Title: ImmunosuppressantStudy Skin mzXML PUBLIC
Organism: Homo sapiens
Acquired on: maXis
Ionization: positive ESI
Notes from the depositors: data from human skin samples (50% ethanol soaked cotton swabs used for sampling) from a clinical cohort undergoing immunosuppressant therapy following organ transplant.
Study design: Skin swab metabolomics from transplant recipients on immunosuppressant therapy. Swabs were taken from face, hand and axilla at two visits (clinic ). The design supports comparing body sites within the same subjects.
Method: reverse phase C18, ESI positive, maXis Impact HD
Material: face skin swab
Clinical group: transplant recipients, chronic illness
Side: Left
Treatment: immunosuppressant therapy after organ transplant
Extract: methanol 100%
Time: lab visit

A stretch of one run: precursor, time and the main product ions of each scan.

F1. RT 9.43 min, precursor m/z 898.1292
(89.0580, 97) | (177.1124, 73) | (309.2798, 785) | (310.2813, 237) | (311.2945, 999) | (312.2970, 185) | (325.2756, 89) | (615.4267, 55) | (895.6312, 81) | (898.1265, 76)

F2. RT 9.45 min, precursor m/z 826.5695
(149.1370, 154) | (151.1146, 159) | (167.1063, 222) | (177.1125, 156) | (265.2547, 237) | (309.2797, 999) | (311.2936, 366) | (824.6146, 159) | (824.8920, 267) | (826.5786, 282)

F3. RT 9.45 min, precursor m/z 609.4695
(109.1027, 13) | (111.0791, 14) | (209.1175, 13) | (244.1505, 13) | (299.1239, 17) | (299.1635, 77) | (300.1693, 16) | (327.1916, 31) | (607.4617, 20) | (609.4692, 999)

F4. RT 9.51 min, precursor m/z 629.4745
(283.2632, 304) | (317.1725, 999) | (318.1758, 322) | (319.1888, 101) | (345.2025, 75) | (347.2199, 122) | (375.2488, 99) | (626.5059, 160) | (627.4762, 106) | (629.4725, 242)

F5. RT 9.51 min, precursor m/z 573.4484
(227.2002, 162) | (233.1152, 999) | (234.1197, 208) | (235.1233, 39) | (251.1272, 86) | (261.1449, 111) | (262.1517, 53) | (263.1638, 56) | (291.1921, 102) | (573.4488, 394)

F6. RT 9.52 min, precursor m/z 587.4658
(182.1283, 47) | (261.1525, 94) | (275.1618, 999) | (276.1695, 165) | (277.1669, 52) | (283.2632, 136) | (333.2059, 74) | (418.2531, 83) | (474.3051, 65) | (587.4630, 183)

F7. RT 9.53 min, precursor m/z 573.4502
(227.2003, 366) | (233.1152, 999) | (234.1173, 129) | (251.1326, 93) | (261.1473, 377) | (263.1632, 486) | (291.1924, 429) | (292.2007, 116) | (571.4342, 91) | (573.4486, 470)

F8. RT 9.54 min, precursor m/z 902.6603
(227.1998, 48) | (228.2038, 50) | (255.2340, 27) | (256.2346, 19) | (283.2635, 56) | (284.2680, 49) | (285.2703, 19) | (309.2815, 20) | (898.7164, 25) | (902.6607, 999)

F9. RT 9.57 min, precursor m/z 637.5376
(147.1191, 32) | (153.0932, 55) | (195.0994, 46) | (277.1838, 37) | (283.2675, 66) | (329.2438, 35) | (333.1677, 33) | (634.5096, 31) | (635.4619, 53) | (637.5382, 999)

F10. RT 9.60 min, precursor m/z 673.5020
(333.1678, 496) | (334.1684, 133) | (335.1815, 121) | (345.2462, 115) | (361.2326, 358) | (385.2372, 230) | (386.2386, 154) | (389.2309, 135) | (671.4976, 233) | (673.4995, 999)

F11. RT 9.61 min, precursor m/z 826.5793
(89.0589, 190) | (255.2303, 912) | (256.2350, 211) | (283.2627, 219) | (307.2631, 169) | (309.2782, 999) | (311.2952, 291) | (823.5914, 346) | (824.5904, 233) | (826.5887, 314)

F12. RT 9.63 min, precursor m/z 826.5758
(255.2326, 787) | (283.2714, 170) | (309.2787, 999) | (311.2948, 219) | (312.3093, 148) | (485.2795, 202) | (822.5712, 168) | (823.5597, 275) | (824.5629, 214) | (824.6266, 156)

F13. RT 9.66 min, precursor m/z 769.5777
(227.2016, 27) | (228.2033, 19) | (255.2335, 25) | (256.2349, 21) | (283.2646, 21) | (284.2641, 22) | (309.2788, 18) | (485.2880, 52) | (767.5447, 17) | (769.5787, 999)

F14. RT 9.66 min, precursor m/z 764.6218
(199.1697, 36) | (227.2011, 739) | (228.2050, 151) | (255.2323, 999) | (256.2361, 135) | (283.2637, 977) | (284.2664, 212) | (309.2786, 46) | (311.2944, 70) | (764.6204, 94)

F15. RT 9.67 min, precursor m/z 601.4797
(119.0871, 59) | (261.1469, 999) | (262.1494, 187) | (263.1581, 100) | (267.2313, 51) | (275.1692, 50) | (289.1750, 47) | (343.2278, 153) | (344.2197, 68) | (601.4794, 223)

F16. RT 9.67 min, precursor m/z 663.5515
(87.0423, 105) | (219.1366, 65) | (283.2656, 73) | (309.2794, 116) | (321.1683, 63) | (361.2348, 52) | (436.9387, 52) | (660.5277, 54) | (661.4970, 190) | (663.5534, 999)

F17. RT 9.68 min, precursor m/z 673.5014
(283.2620, 208) | (305.1706, 124) | (333.1685, 630) | (334.1715, 205) | (345.2439, 138) | (359.2213, 169) | (361.2355, 255) | (389.2303, 174) | (671.5057, 321) | (673.5022, 999)

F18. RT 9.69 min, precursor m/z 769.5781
(227.2011, 23) | (228.2045, 17) | (255.2319, 13) | (256.2353, 17) | (283.2629, 27) | (284.2672, 24) | (285.2715, 17) | (309.2787, 13) | (485.2875, 25) | (769.5788, 999)

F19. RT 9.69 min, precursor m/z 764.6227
(199.1698, 129) | (227.2006, 989) | (228.2029, 120) | (255.2327, 408) | (256.2354, 87) | (283.2634, 999) | (284.2668, 209) | (285.2696, 36) | (311.2947, 182) | (764.6249, 61)

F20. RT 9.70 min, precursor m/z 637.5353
(149.1016, 90) | (151.1111, 70) | (167.1036, 85) | (183.1011, 93) | (195.0992, 59) | (209.1202, 61) | (283.2639, 66) | (634.5458, 66) | (635.5013, 93) | (637.5343, 999)

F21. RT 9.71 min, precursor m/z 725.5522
(223.1286, 23) | (227.1992, 21) | (228.2048, 30) | (256.2320, 23) | (283.2625, 32) | (284.2695, 17) | (377.2298, 28) | (417.2244, 51) | (471.3015, 21) | (725.5516, 999)

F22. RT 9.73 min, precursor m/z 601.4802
(259.1326, 109) | (261.1468, 999) | (263.1570, 94) | (275.1621, 870) | (276.1685, 107) | (289.1789, 169) | (343.2201, 86) | (543.4341, 88) | (599.4630, 171) | (601.4825, 585)

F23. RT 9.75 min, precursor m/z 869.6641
(255.2327, 163) | (256.2342, 94) | (284.2633, 107) | (309.2772, 228) | (311.2950, 173) | (312.2971, 69) | (583.4377, 95) | (613.4089, 79) | (867.6261, 166) | (869.6662, 999)

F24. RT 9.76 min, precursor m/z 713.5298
(309.2777, 77) | (311.2957, 329) | (312.2989, 75) | (401.2294, 999) | (402.2327, 319) | (403.2394, 151) | (429.2530, 54) | (431.2738, 58) | (711.5178, 159) | (713.5289, 535)

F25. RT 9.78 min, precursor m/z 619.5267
(209.0795, 106) | (211.0947, 121) | (347.2228, 99) | (455.9839, 69) | (540.0010, 92) | (559.0127, 83) | (561.2231, 67) | (617.3875, 76) | (617.4702, 166) | (619.5268, 999)

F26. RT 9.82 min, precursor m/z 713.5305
(193.1200, 40) | (309.2796, 117) | (311.2936, 106) | (312.3010, 54) | (399.2126, 66) | (401.2298, 999) | (402.2339, 165) | (403.2368, 73) | (711.5188, 70) | (713.5311, 491)

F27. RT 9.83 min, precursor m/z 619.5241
(283.2732, 55) | (333.1991, 72) | (333.9500, 52) | (393.9736, 54) | (540.0087, 105) | (558.0218, 52) | (573.3672, 61) | (616.5760, 59) | (617.4480, 63) | (619.5249, 999)

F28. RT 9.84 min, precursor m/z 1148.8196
(115.0749, 40) | (133.0876, 58) | (177.1176, 43) | (265.2591, 56) | (309.2799, 999) | (310.2823, 253) | (335.2951, 45) | (441.3573, 39) | (1146.3236, 51) | (1148.8168, 84)

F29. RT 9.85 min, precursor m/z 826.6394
(269.2458, 102) | (283.1742, 134) | (285.2742, 136) | (309.2791, 420) | (311.2960, 235) | (485.2916, 141) | (501.2822, 141) | (823.6025, 183) | (824.6196, 128) | (826.6448, 999)

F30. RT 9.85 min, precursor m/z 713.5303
(309.2810, 87) | (311.2948, 90) | (312.3013, 41) | (373.2351, 45) | (374.1972, 31) | (401.2303, 999) | (402.2346, 242) | (403.2391, 69) | (455.3072, 35) | (713.5276, 532)

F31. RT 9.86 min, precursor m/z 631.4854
(209.0791, 469) | (227.2013, 342) | (255.2328, 274) | (283.2617, 329) | (317.1704, 156) | (319.1880, 999) | (345.2406, 651) | (347.2180, 493) | (629.5006, 232) | (631.4859, 579)

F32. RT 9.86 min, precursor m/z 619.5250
(168.0491, 80) | (193.1278, 72) | (209.0771, 109) | (413.9771, 92) | (540.0073, 239) | (558.0140, 80) | (617.4437, 110) | (617.4764, 219) | (617.8993, 107) | (619.5254, 999)

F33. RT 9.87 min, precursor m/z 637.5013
(87.0445, 29) | (134.1087, 16) | (163.1114, 16) | (247.1343, 15) | (283.2655, 15) | (284.2624, 20) | (299.1616, 28) | (343.2245, 25) | (635.5226, 25) | (637.5002, 999)

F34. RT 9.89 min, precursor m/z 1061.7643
(227.2007, 196) | (228.2025, 136) | (309.2802, 538) | (310.2839, 214) | (311.2928, 580) | (312.2967, 181) | (979.1375, 140) | (1057.8099, 143) | (1060.2545, 167) | (1061.7655, 999)

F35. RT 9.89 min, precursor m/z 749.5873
(283.2632, 174) | (308.2648, 206) | (311.2958, 198) | (351.2123, 135) | (469.2947, 182) | (746.5342, 143) | (747.0181, 214) | (747.4802, 127) | (747.5665, 637) | (749.5875, 999)

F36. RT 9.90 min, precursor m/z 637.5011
(88.0476, 33) | (104.0697, 38) | (209.1935, 41) | (255.2286, 41) | (283.2639, 50) | (299.1670, 88) | (310.2441, 38) | (311.2851, 43) | (635.5186, 38) | (637.5005, 999)
